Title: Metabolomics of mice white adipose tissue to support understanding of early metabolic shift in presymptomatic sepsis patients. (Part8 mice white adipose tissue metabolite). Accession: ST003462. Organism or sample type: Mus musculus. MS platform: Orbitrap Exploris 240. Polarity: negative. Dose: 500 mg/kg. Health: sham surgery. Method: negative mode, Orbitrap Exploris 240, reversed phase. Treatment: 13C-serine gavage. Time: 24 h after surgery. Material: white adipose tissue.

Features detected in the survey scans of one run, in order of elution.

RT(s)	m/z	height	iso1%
100	287.926	5.5e4	25
103	101.934	7.3e4	-
103	102.934	6.8e4	-
103	115.921	5.2e4	-
103	129.936	3.0e5	-
103	116.929	2.4e5	-
103	163.847	2.3e5	-
103	187.873	1.7e5	-
103	144.923	1.7e5	-
103	197.808	1.6e5	-
103	101.941	1.3e5	-
103	123.902	1.3e5	-
103	173.926	1.2e5	-
103	119.908	1.2e5	-
103	189.871	9.7e4	-
103	213.873	9.4e4	-
103	123.878	8.2e4	-
103	143.884	7.1e4	-
103	293.885	7.0e4	-
103	199.805	6.8e4	-
104	161.850	2.5e5	-
104	219.863	1.6e5	-
104	195.811	1.3e5	-
104	129.867	1.2e5	-
104	223.902	1.0e5	-
104	85.947	9.9e4	-
104	238.875	9.9e4	-
104	153.913	9.9e4	-
104	165.844	8.7e4	-
104	148.879	6.9e4	-
104	228.846	6.7e4	-
104	283.856	6.0e4	-
104	265.890	5.1e4	-
104	352.854	5.1e4	-
105	102.934	6.0e4	-
106	201.136	6.8e4	-
106	251.913	7.8e4	-
106	261.942	6.9e4	-
106	241.884	6.0e4	-
106	248.904	5.8e4	-
